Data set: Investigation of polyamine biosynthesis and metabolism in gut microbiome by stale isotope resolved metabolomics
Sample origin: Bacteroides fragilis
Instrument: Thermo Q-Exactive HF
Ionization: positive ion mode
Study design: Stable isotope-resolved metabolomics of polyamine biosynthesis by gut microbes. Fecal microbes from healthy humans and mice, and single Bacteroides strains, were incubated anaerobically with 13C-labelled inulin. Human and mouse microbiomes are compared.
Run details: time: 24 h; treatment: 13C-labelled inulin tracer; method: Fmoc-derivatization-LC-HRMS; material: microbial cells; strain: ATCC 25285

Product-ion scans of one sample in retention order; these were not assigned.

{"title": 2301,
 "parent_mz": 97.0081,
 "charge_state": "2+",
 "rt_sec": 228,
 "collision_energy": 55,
 "peak_mz": [55.9352, 56.9656, 66.9525, 67.4531, 67.9525, 68.4531, 69.0343, 70.0659, 72.9379, 97.0081],
 "ab": [43, 100, 5, 10, 7, 10, 6, 6, 5, 20]}

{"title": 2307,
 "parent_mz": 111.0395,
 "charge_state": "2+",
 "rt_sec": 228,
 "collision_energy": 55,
 "peak_mz": [56.9656, 68.9529, 68.9979, 70.9426, 86.9933, 88.9530, 100.0249, 105.0038, 106.0046, 207.6393],
 "ab": [48, 62, 37, 44, 38, 36, 59, 100, 55, 37]}

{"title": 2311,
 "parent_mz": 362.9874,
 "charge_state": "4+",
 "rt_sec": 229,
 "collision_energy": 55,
 "peak_mz": [102.0917, 123.1172, 143.0944, 145.0497, 202.1076, 207.2845, 216.1232, 227.1391, 285.1816, 324.2170],
 "ab": [46, 49, 27, 66, 100, 13, 17, 12, 11, 12]}

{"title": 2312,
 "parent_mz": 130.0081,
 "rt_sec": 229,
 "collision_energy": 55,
 "peak_mz": [60.9873, 78.9977, 97.0081, 102.0135, 120.0239],
 "ab": [8, 26, 100, 4, 26]}

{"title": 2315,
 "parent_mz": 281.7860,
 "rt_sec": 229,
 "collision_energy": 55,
 "peak_mz": [99.0446, 123.1173, 143.0943, 145.0496, 159.0654, 171.1253, 202.1077, 216.1231, 241.0438, 277.0501],
 "ab": [27, 64, 31, 65, 22, 18, 100, 25, 22, 22]}

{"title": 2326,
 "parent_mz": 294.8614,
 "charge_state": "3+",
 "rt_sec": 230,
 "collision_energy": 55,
 "peak_mz": [81.0706, 84.0814, 84.9604, 102.0919, 102.9708, 123.1171, 145.0498, 202.1079, 285.1124, 303.1220],
 "ab": [22, 14, 100, 12, 18, 19, 22, 25, 30, 22]}

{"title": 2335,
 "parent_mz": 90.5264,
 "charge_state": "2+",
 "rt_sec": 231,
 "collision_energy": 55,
 "peak_mz": [56.9656, 67.5107, 68.9529, 71.9299, 72.9379, 77.3577, 87.0046, 113.9642, 115.9645, 131.9746],
 "ab": [18, 7, 100, 4, 7, 6, 11, 29, 9, 9]}

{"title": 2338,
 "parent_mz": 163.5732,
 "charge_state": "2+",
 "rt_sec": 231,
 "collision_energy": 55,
 "peak_mz": [56.9656, 79.0550, 80.9457, 95.0498, 105.0339, 116.9666, 133.0287, 135.0443, 137.0419, 139.9823],
 "ab": [28, 14, 28, 38, 12, 100, 73, 84, 14, 66]}

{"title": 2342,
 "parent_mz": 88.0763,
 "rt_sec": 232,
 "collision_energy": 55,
 "peak_mz": [67.9525, 70.0660, 88.0763],
 "ab": [1, 1, 100]}

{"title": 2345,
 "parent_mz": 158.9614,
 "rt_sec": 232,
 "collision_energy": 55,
 "peak_mz": [55.9352, 60.9873, 78.9977, 97.0081, 106.9924, 120.0239, 125.0028, 130.0082, 148.0186],
 "ab": [4, 3, 37, 100, 36, 8, 48, 4, 4]}

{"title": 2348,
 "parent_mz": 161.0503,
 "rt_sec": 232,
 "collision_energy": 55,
 "peak_mz": [56.9656, 78.9977, 84.9604, 91.0548, 97.0082, 114.9713, 120.0239, 125.0027, 138.0344, 161.0503],
 "ab": [7, 4, 4, 4, 19, 5, 12, 3, 100, 15]}

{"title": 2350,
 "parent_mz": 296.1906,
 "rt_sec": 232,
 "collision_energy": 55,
 "peak_mz": [114.5657, 123.1171, 130.0867, 143.0946, 145.0499, 159.0655, 202.1077, 204.0594, 216.1233, 283.0302],
 "ab": [22, 66, 35, 29, 77, 18, 100, 46, 28, 22]}

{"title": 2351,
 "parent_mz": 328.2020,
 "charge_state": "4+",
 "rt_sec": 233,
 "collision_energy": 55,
 "peak_mz": [99.0446, 102.0918, 123.1173, 129.0185, 143.0943, 145.0498, 202.1075, 301.0860, 305.1295, 319.0977],
 "ab": [40, 27, 70, 24, 25, 84, 100, 77, 30, 58]}

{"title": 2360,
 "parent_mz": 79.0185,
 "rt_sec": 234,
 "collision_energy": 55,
 "peak_mz": [53.0395, 56.9656, 58.5055, 60.0453, 60.9874, 63.9985, 67.5107, 72.9379, 76.5159, 79.0186],
 "ab": [4, 100, 5, 5, 14, 3, 19, 4, 28, 5]}

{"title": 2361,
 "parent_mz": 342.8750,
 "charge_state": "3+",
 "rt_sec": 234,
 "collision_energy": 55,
 "peak_mz": [81.0706, 84.0814, 86.0970, 99.0444, 123.1170, 139.0026, 143.0941, 145.0498, 194.9663, 202.1079],
 "ab": [74, 56, 65, 49, 85, 68, 54, 100, 43, 92]}

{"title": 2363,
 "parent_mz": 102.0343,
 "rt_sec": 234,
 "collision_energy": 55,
 "peak_mz": [60.9873, 78.9977, 97.0081],
 "ab": [10, 31, 100]}

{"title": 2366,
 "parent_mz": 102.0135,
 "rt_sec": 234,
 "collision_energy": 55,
 "peak_mz": [60.9873, 78.9977, 97.0081],
 "ab": [11, 31, 100]}

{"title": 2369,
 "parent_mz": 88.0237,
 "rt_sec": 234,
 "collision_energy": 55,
 "peak_mz": [60.9585, 66.9525, 67.9526, 70.0659],
 "ab": [59, 59, 67, 100]}

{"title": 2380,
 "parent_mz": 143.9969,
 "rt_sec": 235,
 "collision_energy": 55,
 "peak_mz": [52.0042, 62.9299, 78.9977, 84.9603, 89.0323, 97.0081, 109.1139, 120.0239, 121.9665, 138.0343],
 "ab": [24, 84, 32, 48, 22, 100, 23, 70, 100, 52]}

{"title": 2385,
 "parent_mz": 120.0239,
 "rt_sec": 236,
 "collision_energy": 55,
 "peak_mz": [60.9873, 91.0549, 93.0702, 97.0082, 103.0548, 120.0239],
 "ab": [25, 52, 27, 96, 100, 88]}

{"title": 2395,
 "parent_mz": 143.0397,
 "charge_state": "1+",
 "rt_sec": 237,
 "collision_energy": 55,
 "peak_mz": [60.9873, 71.0819, 78.9978, 81.9204, 84.9604, 97.0082, 120.0239, 122.1332, 133.0999, 138.0344],
 "ab": [18, 8, 26, 7, 14, 100, 79, 7, 7, 38]}

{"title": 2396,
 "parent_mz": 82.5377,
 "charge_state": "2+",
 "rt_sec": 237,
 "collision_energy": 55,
 "peak_mz": [55.0550, 56.9656, 67.5107, 71.0299, 71.5303, 72.0287, 80.0351, 82.5378, 100.0249, 121.9584],
 "ab": [12, 49, 10, 100, 9, 13, 30, 31, 29, 8]}

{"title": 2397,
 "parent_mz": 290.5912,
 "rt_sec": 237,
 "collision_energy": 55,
 "peak_mz": [102.0918, 114.5654, 123.1171, 143.0944, 145.0499, 202.1076, 206.6924, 216.1232, 227.1387, 272.1274],
 "ab": [39, 24, 56, 33, 66, 100, 16, 20, 19, 16]}

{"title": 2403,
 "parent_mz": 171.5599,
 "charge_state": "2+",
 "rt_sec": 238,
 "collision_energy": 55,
 "peak_mz": [56.9656, 72.0451, 78.9977, 83.0863, 89.0715, 97.0082, 120.0239, 121.0080, 148.0186, 148.9771],
 "ab": [41, 85, 24, 25, 58, 100, 45, 22, 22, 22]}

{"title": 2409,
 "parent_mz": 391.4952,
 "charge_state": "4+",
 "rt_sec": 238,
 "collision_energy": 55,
 "peak_mz": [114.5655, 115.0392, 123.1172, 143.0945, 145.0497, 149.0235, 159.0655, 202.1076, 203.1109, 216.1230],
 "ab": [18, 13, 41, 14, 57, 100, 21, 86, 12, 38]}

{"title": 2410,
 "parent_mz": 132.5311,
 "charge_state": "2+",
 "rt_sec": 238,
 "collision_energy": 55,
 "peak_mz": [78.9978, 82.9290, 86.0971, 97.0081, 99.0039, 100.9394, 104.9084, 120.0237, 122.0196, 123.9552],
 "ab": [26, 24, 100, 90, 30, 17, 100, 20, 67, 19]}

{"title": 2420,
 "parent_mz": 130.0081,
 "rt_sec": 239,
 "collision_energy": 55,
 "peak_mz": [60.9873, 78.9977, 97.0082, 102.0136, 120.0239],
 "ab": [6, 25, 100, 3, 25]}

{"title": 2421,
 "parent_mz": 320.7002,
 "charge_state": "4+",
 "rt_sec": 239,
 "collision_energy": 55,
 "peak_mz": [99.0446, 102.0919, 114.5656, 123.1172, 143.0944, 145.0497, 159.0655, 202.1077, 216.1232, 297.1029],
 "ab": [33, 27, 26, 61, 32, 73, 41, 100, 39, 96]}

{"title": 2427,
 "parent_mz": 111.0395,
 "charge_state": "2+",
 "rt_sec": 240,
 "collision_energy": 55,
 "peak_mz": [56.9657, 68.9529, 69.0707, 70.9426, 86.9934, 96.5313, 100.0249, 105.0036, 106.0045, 107.0014],
 "ab": [32, 82, 37, 46, 49, 37, 53, 100, 41, 33]}

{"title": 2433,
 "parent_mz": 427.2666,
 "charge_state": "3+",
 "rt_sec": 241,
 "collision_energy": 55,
 "peak_mz": [99.0446, 102.0919, 116.0711, 120.0812, 123.1171, 136.0759, 145.0497, 159.0654, 202.1075, 216.1234],
 "ab": [27, 26, 23, 25, 60, 42, 68, 41, 100, 41]}

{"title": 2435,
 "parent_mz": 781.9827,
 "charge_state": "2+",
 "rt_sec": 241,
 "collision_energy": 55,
 "peak_mz": [115.0394, 123.1171, 145.0499, 159.0654, 202.1075, 216.1235, 228.1232, 284.1860, 285.1815, 580.3687],
 "ab": [23, 59, 56, 63, 100, 51, 14, 11, 21, 11]}

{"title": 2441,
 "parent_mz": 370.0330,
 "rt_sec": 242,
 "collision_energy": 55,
 "peak_mz": [143.0943, 145.0497, 159.0655, 202.1075, 203.1113, 216.1233, 227.1390, 243.0917, 284.6828, 324.2169],
 "ab": [25, 61, 29, 100, 15, 27, 15, 8, 8, 10]}

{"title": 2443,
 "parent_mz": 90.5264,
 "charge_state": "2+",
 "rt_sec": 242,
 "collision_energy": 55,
 "peak_mz": [56.9657, 65.0394, 68.4120, 68.9529, 72.9380, 74.1379, 87.0048, 113.9642, 115.9647, 131.9745],
 "ab": [14, 9, 5, 100, 9, 5, 13, 20, 5, 6]}

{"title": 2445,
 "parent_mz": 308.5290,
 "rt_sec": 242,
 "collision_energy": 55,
 "peak_mz": [143.0942, 145.0498, 159.0654, 194.9662, 202.1076, 203.6458, 216.1234, 227.1394, 262.0975, 304.8722],
 "ab": [24, 77, 44, 49, 100, 17, 39, 14, 16, 19]}

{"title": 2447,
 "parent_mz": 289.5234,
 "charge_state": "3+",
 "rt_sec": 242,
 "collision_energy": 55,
 "peak_mz": [81.0707, 123.1171, 133.0076, 145.0498, 158.0396, 160.0551, 202.1075, 243.1287, 269.1078, 271.1235],
 "ab": [32, 31, 31, 30, 35, 100, 33, 30, 38, 40]}

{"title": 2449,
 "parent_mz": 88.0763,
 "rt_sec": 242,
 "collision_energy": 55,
 "peak_mz": [61.0293, 70.0659, 88.0763],
 "ab": [1, 1, 100]}

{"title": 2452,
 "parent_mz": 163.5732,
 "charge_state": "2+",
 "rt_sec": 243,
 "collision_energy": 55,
 "peak_mz": [56.9656, 79.0549, 80.9457, 91.0548, 95.0497, 97.0082, 116.9665, 133.0287, 135.0443, 139.9823],
 "ab": [35, 17, 30, 15, 48, 17, 100, 74, 88, 72]}

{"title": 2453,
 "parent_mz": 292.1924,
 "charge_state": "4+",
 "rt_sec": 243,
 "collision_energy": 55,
 "peak_mz": [81.0705, 84.0815, 102.0918, 114.5656, 123.1170, 139.0296, 143.0942, 145.0498, 202.1077, 247.9933],
 "ab": [76, 45, 46, 31, 77, 36, 47, 95, 100, 88]}

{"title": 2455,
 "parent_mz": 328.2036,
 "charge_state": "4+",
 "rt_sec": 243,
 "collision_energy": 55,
 "peak_mz": [99.0447, 102.0918, 114.5657, 123.1173, 143.0941, 145.0497, 202.1077, 204.2541, 301.0864, 319.0969],
 "ab": [32, 44, 27, 62, 27, 89, 86, 27, 100, 52]}

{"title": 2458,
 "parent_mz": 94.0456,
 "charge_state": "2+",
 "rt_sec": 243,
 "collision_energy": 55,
 "peak_mz": [67.0551, 80.9320, 91.0017, 99.5366, 121.9582, 130.9585, 132.9553, 148.9689, 150.9659, 171.9849],
 "ab": [24, 20, 44, 19, 61, 52, 20, 100, 31, 20]}

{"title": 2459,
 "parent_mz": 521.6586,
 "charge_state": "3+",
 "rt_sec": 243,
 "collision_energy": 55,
 "peak_mz": [123.1170, 128.3286, 145.0497, 159.0654, 202.1077, 216.1237, 227.1399, 228.1245, 275.0711, 1041.2117],
 "ab": [58, 11, 62, 61, 100, 58, 12, 11, 13, 11]}

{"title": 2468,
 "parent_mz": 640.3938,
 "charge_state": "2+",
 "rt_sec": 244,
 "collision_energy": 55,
 "peak_mz": [99.0446, 102.0918, 115.0395, 123.1173, 145.0497, 159.0655, 202.1076, 203.9955, 216.1233, 285.1811],
 "ab": [61, 49, 35, 70, 59, 89, 100, 33, 72, 21]}

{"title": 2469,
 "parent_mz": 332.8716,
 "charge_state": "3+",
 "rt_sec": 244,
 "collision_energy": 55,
 "peak_mz": [81.0706, 84.0815, 99.0446, 120.0578, 123.1172, 145.0498, 159.0654, 179.0857, 202.1076, 216.1234],
 "ab": [71, 58, 54, 69, 83, 80, 52, 80, 100, 61]}

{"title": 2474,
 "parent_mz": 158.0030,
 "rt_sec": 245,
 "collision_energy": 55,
 "peak_mz": [60.9874, 78.9977, 97.0082, 106.9924, 120.0239, 125.0028, 130.0081, 148.0187],
 "ab": [4, 38, 100, 39, 7, 55, 4, 5]}

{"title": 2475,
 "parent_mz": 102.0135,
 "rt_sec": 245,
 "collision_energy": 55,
 "peak_mz": [60.9873, 78.9977, 97.0082],
 "ab": [11, 32, 100]}

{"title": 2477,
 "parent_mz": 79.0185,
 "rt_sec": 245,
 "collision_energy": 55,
 "peak_mz": [53.0394, 56.9656, 58.5055, 60.0452, 60.9873, 61.4587, 67.5107, 72.9379, 76.5159, 79.0186],
 "ab": [5, 100, 8, 5, 19, 3, 16, 6, 25, 6]}

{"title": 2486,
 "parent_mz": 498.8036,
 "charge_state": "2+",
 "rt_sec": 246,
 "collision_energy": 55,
 "peak_mz": [81.0706, 84.0815, 99.0446, 102.0919, 123.1171, 145.0498, 159.0654, 202.1078, 203.8627, 216.1233],
 "ab": [63, 99, 61, 43, 86, 50, 76, 100, 47, 78]}

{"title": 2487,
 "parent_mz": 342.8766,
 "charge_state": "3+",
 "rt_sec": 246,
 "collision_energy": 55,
 "peak_mz": [81.0705, 84.0814, 99.0447, 102.0918, 123.1172, 139.0027, 145.0498, 159.0652, 194.9662, 202.1076],
 "ab": [66, 61, 55, 70, 63, 66, 100, 39, 85, 57]}

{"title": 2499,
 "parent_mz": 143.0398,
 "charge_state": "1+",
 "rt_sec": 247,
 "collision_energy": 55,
 "peak_mz": [60.9873, 78.9978, 84.9604, 86.0628, 97.0082, 102.0137, 112.0617, 120.0240, 138.0343, 143.0401],
 "ab": [13, 29, 16, 7, 100, 12, 6, 98, 38, 7]}

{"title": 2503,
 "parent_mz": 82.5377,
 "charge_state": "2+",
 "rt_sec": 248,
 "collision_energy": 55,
 "peak_mz": [55.0551, 56.9657, 67.5106, 71.0299, 71.5303, 72.0286, 76.5160, 80.0351, 82.5378, 100.0249],
 "ab": [10, 50, 15, 100, 8, 10, 8, 29, 30, 29]}

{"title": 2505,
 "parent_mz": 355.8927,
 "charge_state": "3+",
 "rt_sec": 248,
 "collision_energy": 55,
 "peak_mz": [81.0706, 84.0815, 99.0447, 102.0918, 114.5655, 123.1173, 143.0943, 145.0497, 202.1077, 216.1234],
 "ab": [79, 47, 37, 42, 25, 59, 37, 81, 100, 25]}

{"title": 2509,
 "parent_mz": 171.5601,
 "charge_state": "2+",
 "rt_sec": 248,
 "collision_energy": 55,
 "peak_mz": [56.9656, 72.0452, 78.9978, 83.0862, 89.0716, 97.0082, 120.0240, 144.0810, 148.0187, 148.9774],
 "ab": [29, 67, 21, 26, 46, 100, 46, 30, 21, 22]}

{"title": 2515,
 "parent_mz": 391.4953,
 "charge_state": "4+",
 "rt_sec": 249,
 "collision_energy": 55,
 "peak_mz": [114.5655, 115.0395, 123.1172, 143.0943, 145.0497, 149.0235, 159.0656, 184.1335, 202.1077, 216.1234],
 "ab": [11, 10, 43, 26, 57, 52, 26, 13, 100, 43]}

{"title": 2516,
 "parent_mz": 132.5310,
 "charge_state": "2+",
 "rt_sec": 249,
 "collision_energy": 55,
 "peak_mz": [82.9288, 86.0971, 97.0081, 99.0037, 104.9083, 105.0702, 117.0576, 120.0240, 122.0196, 207.4858],
 "ab": [23, 60, 100, 35, 76, 26, 16, 16, 54, 16]}

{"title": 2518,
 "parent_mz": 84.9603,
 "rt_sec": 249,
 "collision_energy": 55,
 "peak_mz": [56.0503, 56.9656, 67.0550, 71.9527, 84.9604],
 "ab": [3, 93, 2, 24, 100]}

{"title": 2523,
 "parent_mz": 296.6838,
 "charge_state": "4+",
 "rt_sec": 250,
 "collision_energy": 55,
 "peak_mz": [84.0815, 84.9603, 99.0445, 102.0918, 120.0578, 123.1172, 145.0498, 202.1077, 202.7161, 304.8824],
 "ab": [33, 48, 28, 24, 65, 59, 60, 100, 42, 25]}

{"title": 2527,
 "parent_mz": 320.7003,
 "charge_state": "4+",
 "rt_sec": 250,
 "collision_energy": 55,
 "peak_mz": [99.0446, 102.0918, 114.5656, 123.1171, 143.0943, 145.0497, 159.0654, 202.1076, 216.1233, 297.1029],
 "ab": [37, 26, 36, 70, 44, 76, 34, 100, 52, 33]}

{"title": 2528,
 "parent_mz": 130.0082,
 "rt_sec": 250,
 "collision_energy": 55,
 "peak_mz": [60.9873, 78.9977, 88.1127, 97.0082, 102.0135, 120.0239],
 "ab": [7, 23, 3, 100, 3, 22]}

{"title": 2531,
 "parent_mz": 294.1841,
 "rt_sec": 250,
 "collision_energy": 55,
 "peak_mz": [102.0919, 120.0579, 123.1171, 143.0943, 145.0498, 160.0553, 202.1076, 216.1235, 253.0320, 285.1129],
 "ab": [20, 58, 57, 19, 68, 27, 100, 25, 19, 59]}

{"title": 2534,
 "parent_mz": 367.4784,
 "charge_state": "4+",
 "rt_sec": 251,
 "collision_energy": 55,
 "peak_mz": [120.0579, 123.1172, 143.0941, 145.0499, 159.0654, 202.1076, 207.4507, 216.1232, 331.0905, 349.0994],
 "ab": [59, 58, 15, 66, 22, 100, 20, 15, 61, 18]}
